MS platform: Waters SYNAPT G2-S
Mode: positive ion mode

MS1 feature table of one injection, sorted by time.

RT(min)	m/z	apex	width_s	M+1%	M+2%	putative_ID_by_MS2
2.09	166.087	2.9e4	16	-	-
2.09	197.129	2.1e4	16	11	-
2.09	125.060	1.8e4	16	-	-
2.09	134.097	1.7e4	29	-	-
2.09	116.071	1.6e4	24	-	-
2.09	427.193	1.2e4	24	-	-
2.09	195.065	1.0e4	21	-	-
2.09	151.076	8.4e3	24	-	-
2.09	210.113	7.2e3	16	-	-
2.09	208.097	5.5e3	29	-	-
2.15	144.081	4.4e4	17	-	-
2.15	192.066	1.3e4	25	-	-
2.15	393.078	1.1e4	20	-	-
2.15	149.060	1.0e4	17	-	-
2.15	301.085	8.9e3	21	-	-
2.15	209.080	6.0e3	21	-	-
2.15	117.071	4.6e3	20	-	-
2.21	395.094	3.5e4	34	-	-
2.21	134.060	3.0e4	16	-	-	C8H8NO+
2.21	137.060	2.1e4	16	-	-
2.21	179.070	1.4e4	20	-	-
2.21	263.102	9.1e3	46	-	-
2.21	381.115	8.3e3	20	-	-
2.21	203.082	7.0e3	12	-	-
2.21	147.044	5.1e3	41	-	-
2.21	320.119	4.9e3	12	-	-
2.21	133.086	4.6e3	34	-	-
2.29	130.050	1.8e6	13	-	-
2.29	265.118	1.1e6	13	-	-	C13H16N2O4 [M+H]+
2.29	136.076	2.4e5	13	-	-
2.29	129.066	2.2e5	13	-	-
2.29	247.108	1.8e5	20	-	-
2.29	147.077	1.2e5	13	-	-
2.29	303.074	4.6e4	34	-	-
2.29	267.123	1.5e4	17	-	-
2.29	300.180	1.0e4	25	-	-
2.29	340.175	7.4e3	17	-	-
2.35	213.091	2.3e5	13	-	-	C14H13O2+
2.35	437.141	1.2e5	17	18	-
2.35	118.066	1.1e5	17	-	-
2.35	183.081	1.1e5	17	-	-	C13H11O+
2.35	105.034	5.4e4	17	-	-
2.35	203.107	4.5e4	17	-	-
2.35	359.112	3.3e4	17	-	-
2.35	243.134	2.8e4	22	-	-
2.35	152.062	2.4e4	22	-	-
2.35	157.101	1.8e4	17	-	-
2.35	389.122	1.4e4	24	22	-
2.35	199.075	1.4e4	25	-	-
2.35	153.070	1.2e4	17	-	-
2.35	165.070	1.1e4	22	-	-
2.35	337.091	1.0e4	17	-	-
2.35	123.044	9.8e3	17	-	-
2.35	467.188	9.4e3	29	-	-
2.35	231.063	8.7e3	41	-	-
2.35	175.112	8.5e3	17	-	-
2.35	379.138	7.2e3	17	-	-
2.35	145.029	6.8e3	17	-	-
2.35	225.123	5.5e3	17	-	-
2.35	165.055	5.5e3	25	-	-
2.35	397.149	5.4e3	20	-	-
2.35	397.109	5.1e3	29	-	-
2.35	141.069	4.9e3	22	-	-
2.43	130.066	5.9e4	22	-	-
2.43	177.055	3.1e4	12	-	-
2.43	326.196	6.9e3	22	-	-
2.43	281.099	5.2e3	20	-	-
2.43	342.191	4.6e3	24	-	-
2.49	283.115	2.3e4	37	-	-
2.49	407.094	1.4e4	37	-	-
2.49	350.086	1.3e4	24	26	-
2.49	316.211	9.7e3	17	-	-
2.49	163.075	7.3e3	17	-	-
2.49	294.169	6.5e3	20	-	-
2.49	480.186	6.0e3	62	-	-
2.57	225.110	2.6e5	15	-	-
2.57	302.196	5.9e4	15	16	-
2.57	135.044	4.5e4	15	-	-
2.57	239.089	2.2e4	20	-	-
2.57	146.060	2.2e4	15	-	-
2.57	149.096	1.4e4	15	-	-
2.57	107.050	7.0e3	20	-	-
2.57	167.107	5.8e3	15	-	-
2.57	367.136	5.6e3	15	-	-
2.57	249.110	5.4e3	20	-	-
2.57	181.086	5.3e3	15	-	-
2.57	269.136	4.7e3	25	-	-
2.63	369.151	9.1e4	17	-	-
2.63	451.120	7.2e4	17	20	-
2.63	411.127	3.5e4	17	-	-
2.63	130.050	2.4e4	17	-	-
2.63	211.144	1.6e4	29	-	-
2.63	207.101	1.4e4	17	-	-
2.63	182.129	8.3e3	15	-	-
2.63	453.134	7.4e3	15	-	-
2.63	189.091	5.7e3	17	-	-
2.63	135.117	4.6e3	17	-	-
2.69	297.144	4.0e4	29	-	-	C14H21N2O5+
2.69	328.211	1.7e4	15	17	-
2.69	229.085	1.3e4	20	-	-
2.69	259.096	1.1e4	15	-	-
2.69	266.103	5.7e3	20	-	-
2.69	275.089	5.1e3	29	-	-
2.69	387.125	5.1e3	20	-	-
2.77	374.084	1.1e5	17	-	-
2.77	130.066	9.7e4	17	9	-
2.77	235.169	6.6e4	17	15	-
2.77	176.071	5.8e4	29	-	-
2.77	445.145	2.7e4	20	-	-
2.77	451.193	2.4e4	17	22	-
2.77	199.021	2.0e4	17	-	-
2.77	177.128	1.9e4	17	-	-
2.77	429.210	1.3e4	29	25	-
2.77	411.200	1.2e4	13	-	-
2.77	285.115	8.6e3	20	-	-
2.77	253.180	8.2e3	25	-	-
2.77	217.159	5.8e3	17	-	-
2.77	373.147	4.6e3	29	-	-
2.83	239.125	8.0e3	24	-	-
2.83	307.097	6.7e3	12	-	-
2.83	167.071	4.8e3	25	-	-
2.83	583.197	4.7e3	20	-	-
2.91	397.110	3.6e4	17	-	-
2.91	221.079	1.8e4	21	-	-
2.91	383.130	1.6e4	21	16	-
2.91	163.075	1.0e4	17	-	-
2.91	137.060	6.3e3	17	-	-
2.91	135.081	4.8e3	17	-	-
2.97	279.131	8.3e4	17	-	-
2.97	257.150	6.3e4	17	-	-
2.97	344.206	1.9e4	13	18	-
2.97	399.125	1.2e4	20	-	-
2.97	359.131	7.2e3	17	-	-
2.97	227.126	6.5e3	28	-	-
2.97	265.104	5.7e3	17	-	-
3.05	316.211	4.0e4	20	-	-
3.05	451.193	1.1e4	15	-	-
3.05	211.131	6.9e3	24	-	-
3.05	467.152	6.8e3	15	-	-
3.05	151.076	6.0e3	20	-	-
3.05	217.159	5.8e3	20	-	-
3.05	367.136	5.5e3	15	-	-
3.11	261.110	1.8e5	12	-	-
3.11	203.107	8.3e4	12	-	-	C13H15O2+
3.11	157.102	4.8e4	12	-	-
3.11	448.196	3.8e4	20	-	-
3.11	213.091	2.4e4	33	-	-
3.11	175.112	1.7e4	12	-	-
3.11	304.154	1.3e4	28	-	-
3.11	223.094	8.5e3	20	14	-
3.11	225.109	8.3e3	17	-	-
3.11	129.069	7.2e3	25	-	-
3.11	141.070	5.2e3	17	-	-
3.11	291.131	5.1e3	28	-	-
3.11	469.167	5.1e3	17	-	-
3.17	133.102	8.1e3	15	-	-
3.17	449.177	4.7e3	32	-	-
3.17	221.117	4.5e3	15	-	-
3.25	463.156	2.8e4	12	-	-
3.25	247.133	1.2e4	17	-	-
3.25	120.081	9.4e3	37	-	-
3.25	201.126	6.2e3	17	-	-
3.25	369.152	6.1e3	17	-	-
3.25	187.112	5.9e3	17	-	-
3.25	427.156	4.8e3	28	-	-
3.30	272.185	1.1e5	17	13	-
3.30	304.211	9.5e4	28	-	-
3.30	345.151	6.9e4	17	-	-
3.30	330.227	4.3e4	17	19	-
3.30	267.122	1.4e4	25	-	-
3.30	213.112	1.1e4	40	-	-
3.30	177.055	1.0e4	21	-	-
3.30	361.127	6.0e3	25	-	-
3.38	385.146	7.4e4	17	16	-
3.38	284.185	2.5e4	17	-	-
3.38	423.160	1.9e4	17	-	-
3.38	209.115	1.1e4	17	-	-
3.38	401.115	5.7e3	25	-	-
3.38	269.135	4.9e3	21	-	-
3.44	403.135	6.6e4	17	20	-
3.44	245.115	3.2e4	17	-	-
3.44	437.114	2.7e4	17	-	-
3.44	183.080	1.1e4	29	-	-
3.44	181.086	6.6e3	20	-	-
3.44	328.211	5.1e3	17	-	-
3.52	225.110	2.2e4	15	-	-
3.52	462.232	7.9e3	25	26	-
3.52	411.198	5.9e3	15	-	-
3.58	509.161	1.0e4	20	-	-
3.58	221.080	8.9e3	25	-	-
3.58	293.138	6.1e3	20	-	-
3.64	205.122	4.4e4	12	-	-	C13H17O2+
3.64	332.243	2.0e4	37	-	-
3.64	141.019	1.6e4	20	-	-
3.64	393.117	1.4e4	16	-	-
3.64	219.059	8.8e3	24	-	-
3.64	443.128	8.5e3	29	19	-
3.64	394.034	7.3e3	16	19	-
3.64	841.284	7.3e3	20	-	-
3.64	379.138	7.1e3	12	-	-
